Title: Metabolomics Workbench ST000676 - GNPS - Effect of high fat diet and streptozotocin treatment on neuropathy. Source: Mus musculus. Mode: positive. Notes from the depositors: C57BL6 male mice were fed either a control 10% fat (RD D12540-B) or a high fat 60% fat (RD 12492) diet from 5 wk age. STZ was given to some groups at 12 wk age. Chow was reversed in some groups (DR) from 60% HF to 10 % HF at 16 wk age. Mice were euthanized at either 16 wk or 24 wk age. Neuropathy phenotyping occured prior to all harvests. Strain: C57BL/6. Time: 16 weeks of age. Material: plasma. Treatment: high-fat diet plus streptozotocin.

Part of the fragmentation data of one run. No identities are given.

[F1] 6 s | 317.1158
strong (>30%): 256.9632 317.1136
medium (5-30%): 98.9751 128.9522 216.9499 282.2526
weak (<5%): 88.1141 210.9896 214.9531 257.9655 258.1575 258.2524 298.9472 300.2568

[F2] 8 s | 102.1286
strong (>30%): 60.0465 102.1265
medium (5-30%): 60.0829

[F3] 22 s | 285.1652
strong (>30%): 285.1633
medium (5-30%): 71.0387 104.9912 120.9652 142.0847 155.0293 177.0415 179.0377 202.9643 225.0300 229.0992
weak (<5%): 165.0120 184.0915 201.1195

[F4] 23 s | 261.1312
strong (>30%): 96.9221
medium (5-30%): 120.9658
weak (<5%): 80.9489 112.8951 178.9248 202.9680

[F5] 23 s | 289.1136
strong (>30%): 105.0033 289.1119
medium (5-30%): 112.8966 114.8924 206.9794 207.0116
weak (<5%): 61.9991 87.9771 96.9223 136.9401 138.9366 170.8564 207.0398 245.1260

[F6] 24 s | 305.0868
strong (>30%): 120.9772 305.0876
medium (5-30%): 112.8955 114.8931 140.9367 222.9057
weak (<5%): 138.9375 207.0121 222.9409 222.9840 244.9544 246.7832 246.9520 261.0966

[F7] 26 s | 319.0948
strong (>30%): 319.0959
medium (5-30%): 136.9394 138.9376 218.9403 220.9402 236.9142
weak (<5%): 96.9221 112.8980 168.9481 236.8841 237.0361 258.9789 260.9237 302.1220

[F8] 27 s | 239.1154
strong (>30%): 163.0757 239.1167
medium (5-30%): 105.0345 165.0894 193.1598 221.1531
weak (<5%): 59.0529 77.0404 96.9199 119.0846 140.9386 157.1459 175.1492 221.1180

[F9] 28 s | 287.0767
strong (>30%): 287.0764
medium (5-30%): 122.9648 136.9416 204.9671 242.9609
weak (<5%): 78.9572 112.8940 120.9626 122.9239 201.0899 204.9253 213.0491 234.1548 270.1959

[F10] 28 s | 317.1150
strong (>30%): 317.1144
medium (5-30%): 136.9402 218.9440 234.9178
weak (<5%): 90.9777 135.0796 166.9504 256.9810 299.1358 300.1461

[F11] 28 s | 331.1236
strong (>30%): 104.9930 271.1030 331.1239
weak (<5%): 166.9493

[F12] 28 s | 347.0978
strong (>30%): 120.9664 287.0771 347.0982

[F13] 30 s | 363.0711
strong (>30%): 136.9401
medium (5-30%): 303.0501 346.0161 363.0721
weak (<5%): 114.8938 302.0257

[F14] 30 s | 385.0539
strong (>30%): 385.0542
medium (5-30%): 136.9395 303.0498 303.1159 325.0306 325.1114
weak (<5%): 120.9674 266.0907 287.0775 301.1366 317.1167 323.9967 340.9712 347.0186

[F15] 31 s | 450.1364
strong (>30%): 450.1352
medium (5-30%): 224.0273 433.1495
weak (<5%): 112.8968 133.0611 298.1308 299.1393 389.9937 390.1489 409.1550 411.9688 413.9610 414.1850 433.1982

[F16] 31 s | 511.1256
strong (>30%): 453.1659 511.1248
medium (5-30%): 285.0278 285.1426 427.1392 437.1903 449.1169
weak (<5%): 425.1424 451.0797

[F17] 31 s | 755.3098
strong (>30%): 303.0503 425.1369 453.1650 529.1721 755.3105
medium (5-30%): 303.1310 409.1620 437.1949 454.1668 529.1046 547.1921 693.0972 695.1824
weak (<5%): 427.1424

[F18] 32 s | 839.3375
strong (>30%): 425.1337 453.1646
medium (5-30%): 839.3359

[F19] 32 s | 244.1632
strong (>30%): 157.0605 227.1403
medium (5-30%): 97.0295 114.0547 129.0660 143.0537 149.1375 188.0716 191.1457 203.0007 209.1543 226.1801 226.1897 227.1655

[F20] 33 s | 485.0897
strong (>30%): 425.1362 427.1431 485.0925
medium (5-30%): 71.0617 259.0531 259.1255 409.1653 425.0656 467.0489
weak (<5%): 283.1900 423.0103 423.0553 450.3537 468.3413

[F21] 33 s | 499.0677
strong (>30%): 425.1344 499.0718
medium (5-30%): 112.8956
weak (<5%): 59.0623 273.0433 395.1417 439.2004 482.3523

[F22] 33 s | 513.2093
strong (>30%): 453.1675 455.1674
medium (5-30%): 287.0788 287.1608 437.1927
weak (<5%): 99.0938 184.0733 259.0627 439.1863 451.0720 453.0832 495.3267

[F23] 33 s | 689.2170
strong (>30%): 425.1354 437.1917 453.1662
medium (5-30%): 409.1653 410.1743 439.1978 455.1735 689.2202
weak (<5%): 411.1661 411.1812 415.2136 438.2006 463.1432 463.1773

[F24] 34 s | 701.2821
strong (>30%): 437.1940 453.1681 701.2770
weak (<5%): 455.1713 475.1540

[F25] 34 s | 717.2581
strong (>30%): 453.1672
medium (5-30%): 437.1904 438.1985 439.1985 717.2565

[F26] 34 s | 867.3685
strong (>30%): 453.1659
medium (5-30%): 454.0570 454.3959 454.7241 454.8824 867.3685
weak (<5%): 451.7281 455.0638

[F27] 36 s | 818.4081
strong (>30%): 415.2110 432.2375
medium (5-30%): 119.0855 281.1382 387.1798 404.2058 818.4099
weak (<5%): 135.0801 267.1234

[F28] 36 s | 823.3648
strong (>30%): 437.1927 823.3657
medium (5-30%): 409.1618

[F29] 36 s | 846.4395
strong (>30%): 415.2092 432.2358
medium (5-30%): 119.0851 135.0800 281.1376 295.1167 397.2001 846.4383
weak (<5%): 413.8933

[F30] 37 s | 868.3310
strong (>30%): 453.1645 454.1689

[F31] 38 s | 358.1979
strong (>30%): 191.1055 358.1997
medium (5-30%): 135.0809 161.0957 341.0950
weak (<5%): 172.1208 256.9669 281.1549 305.2542 317.1140 323.2564 340.1870 341.1485 341.2723

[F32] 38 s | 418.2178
strong (>30%): 119.0852 120.0892 418.2172
medium (5-30%): 121.0918
weak (<5%): 122.0957 133.0679 134.0641 135.0776 136.0828 249.1144 284.1445 401.2111 401.2361 401.3321

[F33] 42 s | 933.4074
strong (>30%): 437.1929 519.1921 873.3762 933.3965
medium (5-30%): 459.1754
weak (<5%): 453.1657 851.3975

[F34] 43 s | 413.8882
strong (>30%): 85.0341 119.0836 133.0601 263.1221 279.1113 280.1336 397.1833
medium (5-30%): 88.1153 107.0836 135.0809 264.1445 323.1727 379.2697 396.1924

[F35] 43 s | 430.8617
strong (>30%): 133.0638 279.1242 297.1335 414.1975
medium (5-30%): 119.0852 120.0874 135.0794 263.1275 264.1308 280.1267 395.2950 396.1868 413.1949 415.2117

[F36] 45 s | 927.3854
strong (>30%): 513.1766 867.3605 927.3779
medium (5-30%): 453.1586

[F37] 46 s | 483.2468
strong (>30%): 483.2469
medium (5-30%): 69.0462 119.0858 415.2091 466.1840
weak (<5%): 135.0791 281.1430 321.0351 332.1314 378.1011 397.2053 412.3181 434.1600 448.3549

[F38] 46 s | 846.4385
strong (>30%): 415.2098 432.2365
medium (5-30%): 119.0853 281.1381 846.4390
weak (<5%): 135.0801 295.1176 397.2006

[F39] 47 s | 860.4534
strong (>30%): 415.2113 429.2260 446.2502
medium (5-30%): 119.0852 432.2383 474.2695
weak (<5%): 133.1006 281.1388 295.1501 445.2395 453.1701 473.2704

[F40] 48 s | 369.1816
strong (>30%): 313.1202 369.1803
medium (5-30%): 83.0502 175.0162 257.0587
weak (<5%): 227.0483 309.1775 352.2792

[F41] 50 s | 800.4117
strong (>30%): 369.1814 415.2117 432.2372 800.4122
medium (5-30%): 119.0854 281.1379 313.1189 386.2104

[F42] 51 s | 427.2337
strong (>30%): 427.2336
medium (5-30%): 59.0627
weak (<5%): 119.0896 133.0844 283.1767 284.1759 344.9865 367.2272 409.2074 409.3145 410.3222

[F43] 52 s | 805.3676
strong (>30%): 437.1926 805.3664
medium (5-30%): 391.1725

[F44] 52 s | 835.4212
strong (>30%): 421.2118 437.1924
weak (<5%): 419.1831 420.1936

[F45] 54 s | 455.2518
strong (>30%): 59.0635 455.2499

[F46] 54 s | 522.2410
strong (>30%): 393.0842 449.1484 522.2382
medium (5-30%): 337.0231 505.2174
weak (<5%): 105.0707 260.9919 265.1071 385.1670 437.1917 460.1767 466.1749

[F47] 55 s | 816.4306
strong (>30%): 251.1278 385.2009 415.2093 432.2369 816.4296
medium (5-30%): 119.0859 133.0650 281.1367 402.2264
weak (<5%): 135.0807

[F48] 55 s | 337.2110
strong (>30%): 59.0625 337.2139
medium (5-30%): 133.0660 279.0921
weak (<5%): 119.0879 159.1155 187.1064 256.9598 319.2624

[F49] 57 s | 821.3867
strong (>30%): 407.1838 437.1933 821.3838
medium (5-30%): 453.1656
weak (<5%): 423.1591

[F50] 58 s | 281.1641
strong (>30%): 133.0642 149.0228 150.0261 151.0280
medium (5-30%): 105.0709 135.0788 206.0900 207.0891
weak (<5%): 95.0453 107.0856 109.1025 121.0295 122.0335 263.2400

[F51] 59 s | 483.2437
strong (>30%): 483.2489
medium (5-30%): 69.0462 119.0849 415.2125
weak (<5%): 135.0802 183.1784 189.0167 319.1120 423.1348 438.9831 448.3578 466.1819 466.3701 481.7059

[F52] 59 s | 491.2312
strong (>30%): 491.2298
medium (5-30%): 59.0630
weak (<5%): 279.1240 321.1558 339.1701 409.1907 414.1897 431.2166 432.2205 432.2365 456.2509 474.2094 474.2625 489.6696

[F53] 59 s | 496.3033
strong (>30%): 496.3087
medium (5-30%): 100.1127 184.0711 197.1925 436.1619 437.1941 438.1982 479.3554
weak (<5%): 119.0844 186.0769 283.1734 397.2076 423.0950 479.4815

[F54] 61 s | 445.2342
strong (>30%): 445.2344
medium (5-30%): 59.0627 119.0842 428.2153
weak (<5%): 120.0854 133.0685 194.1164 221.1321 296.9925 301.1419 385.2104 396.2041 400.2097 401.1844

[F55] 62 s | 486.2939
strong (>30%): 486.2941
medium (5-30%): 88.1132 469.2524
weak (<5%): 59.0624 102.1286 119.0833 135.0785 173.1306 319.1482 413.1656 451.2940 469.1994 469.3431 469.3683

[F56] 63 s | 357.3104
strong (>30%): 59.0626 340.1736 341.0929 357.3132
medium (5-30%): 88.1133 119.0845 227.0587 228.0512 256.9634 283.0970 284.1132 339.1567 340.2251 340.3647

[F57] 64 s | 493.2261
strong (>30%): 59.0625 97.0775 184.0744 369.1754 433.1348 476.2301
medium (5-30%): 88.1159 104.1046 215.1240 393.0854 449.1282 449.1766 451.1778 476.3038

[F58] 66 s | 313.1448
strong (>30%): 91.0544 149.0230 205.0845 313.1423
medium (5-30%): 215.1398 239.0656 296.2427
weak (<5%): 145.1030 159.0845 169.1244 170.0786 215.1611 295.2249 295.2650

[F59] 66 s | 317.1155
strong (>30%): 282.2499 300.2606 317.1127
medium (5-30%): 246.2275 254.2511 256.9619 264.2390 281.2434
weak (<5%): 134.1033 141.1269 180.1518 236.2451 299.2147 299.2636

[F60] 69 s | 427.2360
strong (>30%): 427.2378
medium (5-30%): 59.0630 262.9887
weak (<5%): 88.1191 89.0570 105.0307 119.0863 133.0645 266.1522 315.2536 345.2357 395.1826 410.3279
